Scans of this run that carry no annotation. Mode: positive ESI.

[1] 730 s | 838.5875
m/e = 158.965; 173.078; 174.083; 175.084; 176.109; 177.137; 226.952; 227.961; 362.926; 430.916; 498.894; 508.318; 566.885; 634.887; 685.437; 686.442; 702.860; 703.865; 771.478; 772.483; 835.598; 838.596
height = 16; 100; 22; 10; 6; 12; 41; 9; 19; 13; 8; 6; 32; 13; 7; 7; 19; 7; 6; 9; 6; 9

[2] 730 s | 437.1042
m/e = 150.026; 158.967; 165.015; 184.894; 185.051; 210.127; 230.992; 241.161; 298.182; 299.121; 300.965; 333.856; 345.190; 353.117; 371.159; 372.166; 399.251; 410.337; 421.342; 434.291; 435.249; 435.368
height = 78; 93; 76; 69; 78; 93; 100; 71; 79; 74; 62; 60; 84; 78; 62; 62; 72; 90; 65; 59; 64; 55

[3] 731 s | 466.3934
m/e = 70.046; 133.083; 135.116; 181.081; 197.975; 226.949; 232.097; 242.293; 254.283; 265.963; 270.980; 278.806; 300.112; 311.179; 359.215; 401.957; 463.268; 463.303; 463.777; 464.281; 464.510; 464.743
height = 43; 39; 45; 35; 35; 64; 37; 33; 43; 70; 37; 36; 37; 42; 34; 39; 77; 92; 56; 100; 36; 37

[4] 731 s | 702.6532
m/e = 156.988; 158.966; 226.951; 227.957; 294.937; 362.924; 363.921; 430.912; 431.923; 439.199; 495.268; 498.902; 539.273; 551.324; 566.887; 567.912; 591.383; 607.386; 633.464; 663.455; 685.446; 700.616
height = 11; 22; 77; 11; 15; 22; 10; 100; 10; 27; 71; 15; 10; 12; 18; 10; 11; 13; 11; 71; 18; 21

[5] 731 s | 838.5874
m/e = 158.967; 173.078; 174.084; 174.133; 175.091; 175.116; 176.126; 176.145; 226.952; 227.953; 227.989; 250.200; 294.947; 318.665; 362.931; 430.916; 498.896; 566.889; 634.869; 686.438; 702.857; 835.578
height = 5; 100; 8; 4; 5; 4; 6; 7; 39; 6; 4; 5; 7; 5; 5; 6; 4; 19; 6; 4; 14; 5

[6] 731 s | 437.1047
m/e = 145.018; 186.893; 212.055; 219.055; 226.956; 266.969; 270.980; 301.175; 318.168; 322.978; 324.249; 324.998; 365.058; 371.155; 374.272; 376.284; 417.253; 433.353; 434.285; 435.217; 435.275
height = 38; 46; 44; 38; 42; 40; 38; 67; 56; 42; 40; 54; 41; 39; 74; 52; 46; 38; 100; 37; 59

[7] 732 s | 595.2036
m/e = 158.968; 175.955; 185.887; 226.951; 253.063; 254.286; 256.949; 285.095; 296.328; 320.864; 350.149; 362.923; 367.290; 376.334; 481.879; 503.486; 525.287; 526.285; 554.580; 564.834; 591.489; 593.490
height = 54; 34; 37; 63; 37; 31; 31; 32; 31; 31; 32; 50; 32; 36; 31; 34; 47; 34; 33; 34; 32; 100

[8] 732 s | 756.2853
m/e = 129.988; 132.991; 150.121; 158.963; 226.951; 265.972; 325.059; 371.167; 409.759; 449.330; 551.344; 632.432; 685.434; 686.437; 687.442; 689.451; 711.379; 712.379; 713.380; 714.381; 753.421; 754.420
height = 8; 8; 14; 10; 15; 7; 8; 7; 8; 8; 8; 7; 53; 51; 19; 8; 69; 100; 34; 13; 9; 8

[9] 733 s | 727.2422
m/e = 685.435; 686.438; 687.439; 688.439
height = 100; 52; 14; 3

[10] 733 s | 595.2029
m/e = 185.210; 188.982; 224.231; 226.954; 239.125; 273.183; 282.317; 320.858; 362.924; 383.195; 461.258; 464.527; 493.410; 525.282; 526.293; 550.599; 551.361; 553.451; 588.928; 591.311; 593.342; 593.501
height = 28; 27; 26; 41; 33; 27; 44; 30; 37; 37; 30; 33; 28; 100; 33; 35; 29; 40; 28; 27; 38; 57

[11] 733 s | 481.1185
m/e = 123.114; 138.144; 161.099; 230.245; 242.287; 243.945; 254.287; 255.281; 256.263; 287.313; 315.151; 385.231; 441.297; 442.301; 464.522; 465.517; 478.504; 478.551; 478.777; 479.251; 479.350; 479.512
height = 18; 22; 16; 17; 16; 16; 33; 21; 32; 18; 18; 20; 100; 18; 21; 18; 27; 17; 18; 37; 25; 21

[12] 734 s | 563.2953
m/e = 142.029; 158.965; 226.952; 227.956; 255.227; 282.315; 294.942; 309.237; 362.925; 430.915; 431.911; 457.303; 458.933; 470.326; 498.934; 536.718; 560.307; 560.544; 561.329; 561.395; 561.485; 561.601
height = 16; 37; 72; 12; 12; 15; 32; 15; 100; 49; 11; 11; 15; 11; 11; 10; 18; 11; 23; 30; 19; 10

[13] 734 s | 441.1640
m/e = 129.982; 167.015; 176.070; 191.106; 191.145; 228.227; 239.154; 259.127; 265.973; 302.975; 306.891; 307.096; 315.159; 316.078; 319.900; 330.244; 371.152; 420.378; 438.140; 438.506; 439.251; 439.511
height = 38; 55; 48; 39; 37; 34; 57; 43; 47; 32; 37; 47; 42; 35; 37; 37; 71; 41; 47; 40; 100; 58

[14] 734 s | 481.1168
m/e = 145.025; 149.019; 158.967; 209.035; 226.220; 228.237; 254.290; 255.291; 276.155; 345.016; 375.201; 393.209; 431.699; 441.296; 442.291; 443.324; 464.520; 465.520; 478.489; 478.788; 479.244; 479.398
height = 24; 22; 28; 29; 27; 25; 25; 32; 24; 24; 27; 24; 25; 100; 34; 24; 41; 46; 34; 28; 51; 23

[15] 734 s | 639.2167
m/e = 165.123; 191.178; 226.952; 227.950; 256.182; 283.266; 335.224; 364.923; 430.927; 431.905; 492.245; 507.143; 553.331; 554.685; 569.324; 572.438; 572.500; 597.508; 606.909; 636.484; 637.359; 637.403
height = 64; 68; 90; 57; 75; 55; 68; 58; 100; 57; 63; 88; 57; 92; 83; 55; 69; 65; 70; 65; 70; 65

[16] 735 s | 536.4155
m/e = 149.043; 158.964; 165.015; 225.042; 256.266; 257.261; 265.958; 282.049; 282.312; 284.295; 299.058; 300.062; 300.975; 309.238; 401.940; 453.780; 480.513; 494.519; 504.102; 532.351; 533.575; 534.577
height = 36; 37; 23; 26; 30; 22; 34; 22; 29; 100; 43; 42; 26; 39; 29; 29; 28; 29; 30; 28; 29; 92

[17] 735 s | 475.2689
m/e = 116.053; 127.076; 135.001; 172.113; 195.057; 227.110; 252.879; 259.126; 270.984; 318.232; 433.343; 434.338; 434.369; 447.351; 459.271; 472.490; 472.762; 473.107; 473.245; 473.342; 473.477; 475.273
height = 30; 24; 58; 34; 25; 28; 45; 24; 58; 33; 51; 24; 31; 23; 24; 36; 26; 62; 28; 100; 39; 47

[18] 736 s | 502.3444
m/e = 95.119; 158.965; 226.951; 248.211; 265.959; 300.968; 320.854; 362.940; 363.145; 388.852; 405.352; 431.938; 436.408; 437.231; 457.281; 459.221; 498.374; 499.289; 499.442; 500.246; 500.289; 500.517
height = 45; 62; 100; 49; 49; 67; 47; 52; 74; 78; 52; 51; 60; 54; 84; 47; 60; 47; 54; 52; 52; 95

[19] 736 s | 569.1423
m/e = 120.016; 158.964; 178.780; 226.951; 240.270; 265.958; 293.204; 294.942; 362.926; 363.914; 364.931; 430.913; 498.911; 520.566; 536.321; 565.482; 566.467; 566.618; 567.294; 567.358; 567.474; 567.617
height = 11; 66; 10; 100; 9; 13; 16; 37; 52; 12; 10; 50; 9; 14; 9; 10; 32; 11; 12; 9; 10; 18

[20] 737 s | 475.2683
m/e = 120.004; 139.110; 141.132; 145.103; 158.965; 172.119; 188.101; 199.115; 224.166; 230.041; 240.276; 270.981; 289.150; 431.134; 433.343; 460.283; 472.492; 473.110; 473.339; 473.389; 473.483; 475.263
height = 26; 28; 26; 26; 26; 43; 27; 27; 28; 26; 38; 26; 29; 27; 30; 42; 35; 38; 100; 51; 36; 27

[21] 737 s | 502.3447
m/e = 129.985; 149.063; 179.141; 184.896; 226.954; 227.954; 261.121; 298.028; 321.869; 395.238; 430.906; 433.745; 437.235; 438.252; 443.279; 485.356; 496.308; 499.203; 499.349; 499.785; 500.306; 500.517
height = 15; 17; 15; 17; 100; 27; 12; 13; 12; 18; 13; 18; 28; 14; 12; 13; 12; 14; 12; 12; 14; 36

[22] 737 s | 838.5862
m/e = 158.963; 226.953; 228.957; 265.960; 294.936; 295.088; 303.204; 319.186; 362.931; 384.952; 430.913; 566.888; 634.882; 635.887; 666.447; 702.861; 728.495; 770.845; 771.479; 774.456; 834.627; 835.612
height = 9; 100; 6; 10; 15; 7; 9; 7; 10; 6; 14; 15; 8; 9; 6; 19; 7; 11; 11; 6; 6; 8

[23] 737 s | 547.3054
m/e = 226.955; 238.232; 243.967; 257.072; 266.282; 268.299; 269.307; 287.263; 299.349; 342.007; 412.922; 476.412; 477.227; 481.257; 482.281; 504.502; 514.313; 544.541; 545.361; 545.401; 545.483; 545.541
height = 79; 47; 51; 50; 44; 45; 46; 45; 50; 47; 46; 54; 43; 100; 66; 61; 48; 44; 45; 57; 51; 59

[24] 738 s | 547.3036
m/e = 129.987; 130.161; 158.975; 189.032; 212.166; 237.216; 242.942; 268.300; 293.296; 299.359; 337.148; 377.146; 393.230; 421.151; 441.287; 446.191; 481.261; 503.243; 503.505; 544.386; 544.499; 545.378
height = 24; 29; 27; 32; 28; 27; 28; 28; 29; 28; 26; 29; 26; 30; 24; 27; 100; 46; 80; 27; 33; 33

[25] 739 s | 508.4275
m/e = 94.065; 129.989; 158.962; 200.104; 226.950; 229.098; 242.923; 259.102; 265.963; 302.182; 317.113; 325.040; 334.286; 338.347; 346.082; 352.811; 437.236; 439.152; 441.285; 469.339; 505.544; 506.563
height = 44; 42; 39; 100; 67; 45; 44; 43; 53; 43; 43; 41; 38; 50; 40; 49; 81; 43; 88; 45; 66; 57

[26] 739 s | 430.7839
m/e = 149.019; 158.964; 184.891; 226.952; 227.954; 228.953; 229.033; 293.203; 297.025; 309.287; 311.300; 312.297; 359.937; 362.926; 363.919; 365.181; 399.385; 423.358; 428.300; 428.389; 429.174; 429.232
height = 3; 13; 4; 100; 3; 9; 3; 4; 3; 3; 8; 3; 4; 8; 4; 3; 3; 3; 4; 3; 5; 5

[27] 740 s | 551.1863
m/e = 145.959; 158.965; 175.950; 184.112; 226.255; 239.080; 254.284; 256.261; 265.963; 282.315; 284.286; 296.333; 481.259; 483.268; 492.556; 522.594; 547.495; 548.470; 549.298; 549.423; 549.479; 549.667
height = 38; 36; 39; 48; 33; 35; 56; 43; 84; 39; 36; 54; 100; 45; 35; 39; 35; 78; 56; 47; 69; 36

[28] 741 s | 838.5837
m/e = 158.966; 173.077; 226.953; 265.963; 294.940; 299.115; 362.929; 430.917; 431.915; 496.969; 498.902; 563.479; 566.890; 568.882; 609.094; 634.873; 702.863; 770.845; 771.486; 772.499; 783.326; 835.654
height = 14; 7; 100; 13; 6; 8; 23; 21; 10; 6; 8; 8; 27; 9; 6; 16; 44; 14; 14; 7; 7; 11

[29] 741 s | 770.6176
m/e = 158.963; 202.176; 226.951; 231.091; 257.105; 257.136; 259.080; 283.091; 337.218; 362.929; 363.940; 430.916; 459.894; 498.897; 499.912; 532.431; 566.889; 567.876; 634.875; 702.865; 767.634; 768.625
height = 24; 9; 100; 9; 8; 9; 13; 9; 12; 28; 9; 44; 9; 38; 15; 9; 54; 20; 24; 8; 9; 9

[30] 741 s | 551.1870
m/e = 168.010; 226.951; 235.207; 254.288; 259.083; 280.985; 284.297; 286.297; 340.357; 362.940; 464.540; 465.245; 481.261; 497.235; 503.244; 506.920; 544.916; 548.352; 548.462; 548.820; 549.123; 549.328
height = 28; 63; 26; 49; 29; 29; 49; 26; 28; 31; 29; 50; 100; 26; 35; 26; 36; 32; 39; 30; 32; 36

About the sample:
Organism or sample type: Cyanobacteria
Instrument: maXis
Preparation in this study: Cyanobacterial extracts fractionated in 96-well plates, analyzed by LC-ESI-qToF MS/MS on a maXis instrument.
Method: LC-ESI-qToF MS/MS, maXis
Dataset: Cyanobacteria
